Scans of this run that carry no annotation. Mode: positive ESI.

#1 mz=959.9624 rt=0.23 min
strong (>30%): 959.9695
medium (5-30%): 957.9847 922.0259 321.9310 414.1100 319.9339 468.3376 545.9679 321.4006 410.4037 494.9940 469.7783 640.9927 272.9283 593.8793 675.6781 833.1039 321.9035 308.0732 775.9589
weak (<5%): 702.6595 229.0365

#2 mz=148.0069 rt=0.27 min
strong (>30%): 84.0476
medium (5-30%): 84.0844 130.0540
weak (<5%): 130.0897 85.0489 85.0324 102.0554

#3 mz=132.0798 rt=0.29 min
strong (>30%): 90.0577 132.0798
medium (5-30%): 87.0584 87.0829
weak (<5%): 114.0688 91.0625 115.0522 123.0161

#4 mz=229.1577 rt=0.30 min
strong (>30%): 229.1581 142.0892
medium (5-30%): 96.0846 114.0576 184.0161 124.0792 181.9998
weak (<5%): 114.0929 143.0926 186.0096 98.0627 116.0747 175.0286 174.9922 152.0742 126.0993 182.9911 118.0401 177.7867 97.0943 162.9955 190.9667

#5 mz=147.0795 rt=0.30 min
strong (>30%): 84.0480 130.0527
medium (5-30%): 84.0846 105.0071 130.0889
weak (<5%): 137.0472 87.0446 85.0507 102.0570 134.0192 83.9956 86.9943 120.0340 85.0299 119.0329

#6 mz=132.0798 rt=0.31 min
strong (>30%): 90.0579 132.0797
medium (5-30%): 87.0585 87.0818
weak (<5%): 114.0687

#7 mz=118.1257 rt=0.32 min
strong (>30%): 118.1261 100.1154
weak (<5%): 84.9605 98.0956 87.0038 105.0026

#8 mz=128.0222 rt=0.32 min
strong (>30%): 105.0065 123.0168 86.9963
medium (5-30%): 118.0371 128.0233 100.0268 96.9903 82.0162 84.0487 107.0022 119.0329
weak (<5%): 124.0129 106.0040 114.0125 84.0851 86.9680 125.0180 120.0391 83.0507 111.0118 88.0039 84.0682

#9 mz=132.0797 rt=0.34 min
strong (>30%): 90.0581 132.0798
medium (5-30%): 87.0580 87.0824 114.0693
weak (<5%): 123.0169 86.0741 86.9960 105.0082 86.0999 115.0520

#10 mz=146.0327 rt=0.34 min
strong (>30%): 84.0477
medium (5-30%): 130.0533 84.0836 123.0202 85.0323 84.9617
weak (<5%): 105.0094 102.0570 87.0472 119.0326 86.9988 120.0240 133.0392

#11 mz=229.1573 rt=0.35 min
strong (>30%): 229.1577 142.0885
medium (5-30%): 184.0159 96.0838 186.0112 114.0580 174.9891 170.0858
weak (<5%): 118.0374 201.0109 114.0944 166.0058 185.0101 164.9839 125.0773 218.0010 176.9831 199.9963 78.0142 89.0100 210.0350 110.0393

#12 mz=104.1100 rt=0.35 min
strong (>30%): 104.1100
medium (5-30%): 100.0282 86.9785 82.0189 88.9919 84.9616

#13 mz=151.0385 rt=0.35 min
strong (>30%): 105.0065 123.0165 86.9950 118.0378 128.0212 100.0286 82.0168
medium (5-30%): 146.0339 106.0064 148.0287 94.0677 132.0597 125.0820 135.0436 78.9652 96.9937 80.0312 118.0165 147.0310 97.9947 107.0057 124.0244

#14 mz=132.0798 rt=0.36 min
strong (>30%): 90.0580 132.0796
medium (5-30%): 87.0584 86.0996 87.0820 114.0690
weak (<5%): 115.0518 105.0060 84.9631 86.0658

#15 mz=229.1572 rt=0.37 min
strong (>30%): 229.1566 142.0887
medium (5-30%): 114.0579 184.0150 96.0848 174.9859 124.0810 160.0528 158.0787
weak (<5%): 95.0704 138.9326 136.0601 168.9606 215.0593 163.0481 211.0284 193.0558 112.0510 138.0314 182.9337 137.0272 126.1001

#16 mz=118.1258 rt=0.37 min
strong (>30%): 118.1256 100.1155
medium (5-30%): 86.9907 105.0063

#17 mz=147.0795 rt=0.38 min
strong (>30%): 84.0478
medium (5-30%): 105.0084 130.0520 84.0852 84.9636 102.0573
weak (<5%): 85.0540 87.0499 74.9803 96.9892 130.0253 85.0333 130.0916 107.0262 121.0231 137.0430

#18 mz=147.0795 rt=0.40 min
strong (>30%): 84.0479 130.0551
medium (5-30%): 84.0840 112.1150 125.0137 102.0562 124.9467 92.0614 123.0162 88.9522 119.0169 137.0313 129.0017 106.9994 105.0062 85.0486 118.0376 90.9444
weak (<5%): 84.9605 128.9431

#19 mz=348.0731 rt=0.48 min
strong (>30%): 136.0650
medium (5-30%): 137.0485 97.0319 119.0394 348.0756 257.9919 119.1072 94.0778
weak (<5%): 95.0495 265.9196 316.0210 275.1794 138.9709 75.0482 159.0314 185.0274 320.8880 82.0415 104.9071 218.8940 177.0296 179.0171

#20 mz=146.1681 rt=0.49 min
strong (>30%): 84.0848 112.1184 118.0395
medium (5-30%): 146.1688 84.0476 79.0034 95.0634 121.9672 96.0195 129.1355 129.9576 90.0175 84.9622 105.0094 85.0309 98.9452 127.0942

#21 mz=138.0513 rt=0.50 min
strong (>30%): 110.0382 82.0423 94.0430 138.0517
medium (5-30%): 121.0696 128.0264 80.0525 105.0444 111.0291 124.0158 120.0228 110.0638 119.0218 95.0356

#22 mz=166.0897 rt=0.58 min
strong (>30%): 120.0835 84.9626 103.0568
medium (5-30%): 105.0476 79.0577 102.9732 91.0579 104.0604 95.0520 124.0932
weak (<5%): 106.9942 151.0281 96.0525 146.9995 138.9923 119.0731 120.9815 136.9284

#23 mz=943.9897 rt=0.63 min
strong (>30%): 943.9906
medium (5-30%): 326.9966 816.9553 495.3249 507.4937 805.7731 146.1665 321.8739 605.5091 737.0679 272.0997 677.9989 487.8825 563.7547 291.0653 386.9372 725.7769 160.0282 922.0212 709.6395 720.8391 411.8863

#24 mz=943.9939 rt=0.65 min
strong (>30%): 943.9910
medium (5-30%): 582.7302 738.8426 454.8830 291.0696 354.9925 493.8871 136.0646 159.0245 487.8897 694.7466 660.9429 826.1183 857.7762 812.7156 923.0419 619.8021 763.9418 396.9802 309.8742 421.8948

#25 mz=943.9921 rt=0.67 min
strong (>30%): 943.9919
medium (5-30%): 525.9396 370.8587 642.3260 137.0465 671.9913 159.0357 566.1438 545.2073 522.8397 214.9193 568.8857 681.8036 766.8684 647.9177 167.0576 339.0405 349.9376 291.0735 424.1461 558.7180 546.0067

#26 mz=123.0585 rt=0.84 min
strong (>30%): 123.0582 80.0521
medium (5-30%): 96.0489 106.0347 78.0383 95.0506
weak (<5%): 79.0437 105.0473 81.0550 81.9035

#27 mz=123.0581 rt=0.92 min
strong (>30%): 123.0582 80.0529
medium (5-30%): 78.0391 96.0489 121.0696
weak (<5%): 79.0451 82.9836 86.9965

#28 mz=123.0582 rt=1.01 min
strong (>30%): 123.0577 80.0525 96.0491
medium (5-30%): 78.0366 119.0647
weak (<5%): 79.0428

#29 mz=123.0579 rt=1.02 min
strong (>30%): 123.0583 80.0524
medium (5-30%): 106.0333 95.0652 81.0557
weak (<5%): 96.0499

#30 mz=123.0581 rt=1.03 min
strong (>30%): 123.0580 80.0522
medium (5-30%): 96.0475 78.0356
weak (<5%): 81.0543

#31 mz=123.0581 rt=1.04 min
strong (>30%): 80.0524 123.0578
medium (5-30%): 96.0459 78.0383
weak (<5%): 105.0484 80.0270 98.0506 118.9950

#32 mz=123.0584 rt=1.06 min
strong (>30%): 123.0584 80.0527
medium (5-30%): 78.0381 96.0459
weak (<5%): 81.0734 97.0148 79.0434 83.0669 95.9587

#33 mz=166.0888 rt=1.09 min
strong (>30%): 120.0831
medium (5-30%): 103.0582 84.9646 121.0893 105.0478 91.0563 107.0486
weak (<5%): 102.9741 120.9813 77.0424 95.0571 152.9961 79.0583

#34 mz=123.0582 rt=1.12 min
strong (>30%): 123.0578 80.0522
medium (5-30%): 96.0503 79.0566 78.0373 105.0521 100.9982
weak (<5%): 97.0521 106.0310 81.0538

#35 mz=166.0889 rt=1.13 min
strong (>30%): 120.0837 103.0565 84.9636
medium (5-30%): 102.9724
weak (<5%): 93.0742 104.0585 105.0465 88.9574 107.0512 79.0585 162.0071 95.0514 84.9386 91.0558

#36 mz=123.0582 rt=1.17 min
strong (>30%): 123.0577 80.0529
medium (5-30%): 96.0477 78.0382
weak (<5%): 106.0299

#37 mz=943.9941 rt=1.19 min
strong (>30%): 943.9890
medium (5-30%): 386.8798 507.2556 663.8594 469.8389 693.3302 734.9083 665.0070

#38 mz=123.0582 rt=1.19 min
strong (>30%): 123.0585 80.0517
medium (5-30%): 96.0470 80.9971

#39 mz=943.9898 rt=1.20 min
strong (>30%): 943.9956
medium (5-30%): 431.3606 623.8752 844.5946 407.7710 655.4948 590.7544 340.8896 431.8731 584.9648 213.2049 346.9948 606.8203 734.5059 254.9745 732.9558 769.6698 850.0682 223.0949

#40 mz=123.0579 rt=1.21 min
strong (>30%): 123.0586 80.0533
medium (5-30%): 96.0453
weak (<5%): 95.0663 106.0317 81.0546 84.9633

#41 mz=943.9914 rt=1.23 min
strong (>30%): 943.9899
medium (5-30%): 435.4066 645.8260 384.9471 555.6838 768.7812 680.7151 464.9269 481.7856 148.0573 224.2151 751.9599 317.9467 355.1216 732.6664 845.2371 768.3104
weak (<5%): 605.6862

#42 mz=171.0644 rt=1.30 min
strong (>30%): 84.9624
medium (5-30%): 111.0485 116.9910 102.9739 88.9592 138.9913 159.0333 164.9906 171.0645 79.0556 112.9672

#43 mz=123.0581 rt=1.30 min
strong (>30%): 123.0582 80.0521
medium (5-30%): 96.0485 100.0149
weak (<5%): 95.0551 78.0370

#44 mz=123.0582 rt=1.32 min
strong (>30%): 123.0580 80.0528
medium (5-30%): 96.0481
weak (<5%): 106.0340 95.0591

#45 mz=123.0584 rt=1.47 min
strong (>30%): 123.0589 80.0530
medium (5-30%): 96.0463 81.0548
weak (<5%): 78.0394 114.0912 83.0638 79.0443

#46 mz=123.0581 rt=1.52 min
strong (>30%): 123.0581 80.0532
medium (5-30%): 96.0483
weak (<5%): 78.0389

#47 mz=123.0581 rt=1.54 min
strong (>30%): 123.0581 80.0524
medium (5-30%): 78.0371 96.0465 105.0722

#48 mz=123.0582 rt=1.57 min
strong (>30%): 123.0574 80.0534
medium (5-30%): 96.0498 106.0311
weak (<5%): 78.0369 97.0081

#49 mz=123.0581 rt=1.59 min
strong (>30%): 123.0576 80.0522
medium (5-30%): 78.0370 96.0491
weak (<5%): 97.0484

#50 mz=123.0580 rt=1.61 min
strong (>30%): 123.0588 80.0523
medium (5-30%): 96.0470 106.0309

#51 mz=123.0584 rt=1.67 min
strong (>30%): 123.0587 80.0523
medium (5-30%): 96.0479 78.0369

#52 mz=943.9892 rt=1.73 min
strong (>30%): 943.9948
medium (5-30%): 565.8793 597.7924 528.7420 591.5273 461.7776 803.1186 539.9236 648.6947 757.5659 484.7307 620.8197 498.1329 490.7670 343.9884 375.9910 391.3965 884.7465 687.2824 694.0988 829.7118 941.9930

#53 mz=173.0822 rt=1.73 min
strong (>30%): 84.9629
medium (5-30%): 149.9416 116.9697 90.9511 110.0117 150.0156 136.9395 120.9828 144.0017 104.0149 138.9915 155.0746 102.9741 162.0104 111.0786
weak (<5%): 87.8998 132.9773

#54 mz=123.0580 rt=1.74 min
strong (>30%): 123.0576 80.0521
medium (5-30%): 78.0359 96.0477 105.0439

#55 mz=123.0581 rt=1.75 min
strong (>30%): 123.0578 80.0530
medium (5-30%): 78.0371 96.0486
weak (<5%): 105.0361

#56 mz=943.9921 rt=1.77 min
strong (>30%): 943.9902
medium (5-30%): 924.1469 770.8896 486.9005 540.8451 858.9030 911.9768 357.9013 658.9728 211.0969 526.0295 740.1303 676.6382
weak (<5%): 492.2137 722.8292 705.7750 693.2805

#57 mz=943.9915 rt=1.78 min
strong (>30%): 943.9877
medium (5-30%): 644.7177 342.8499 432.9625 511.4018 790.0237 553.6675 687.2523 339.7357 623.1234 452.9617 807.8560 853.5241 807.9911
weak (<5%): 659.7100 476.8068 602.2259

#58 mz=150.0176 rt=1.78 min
strong (>30%): 84.9624
medium (5-30%): 123.0174 122.0240 97.0083 108.0814 132.0055 122.0616 102.9646 80.9959 99.0046 124.0790 150.0149

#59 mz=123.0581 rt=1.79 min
strong (>30%): 80.0525 123.0585
medium (5-30%): 96.0475 81.0574

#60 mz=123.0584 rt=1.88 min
strong (>30%): 123.0587 80.0525
medium (5-30%): 96.0503 105.0489
weak (<5%): 107.0370 111.0402

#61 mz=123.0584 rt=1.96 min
strong (>30%): 123.0574 80.0535
medium (5-30%): 96.0495 79.0446 97.0518
weak (<5%): 106.0327

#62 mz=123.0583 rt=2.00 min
strong (>30%): 123.0590 80.0516
medium (5-30%): 96.0477
weak (<5%): 78.0385

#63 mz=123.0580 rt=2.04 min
strong (>30%): 123.0579 80.0526
medium (5-30%): 96.0471 106.0328
weak (<5%): 78.0386

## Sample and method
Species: Mus musculus
MS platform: maXis
Health: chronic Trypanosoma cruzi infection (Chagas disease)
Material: heart tissue
Data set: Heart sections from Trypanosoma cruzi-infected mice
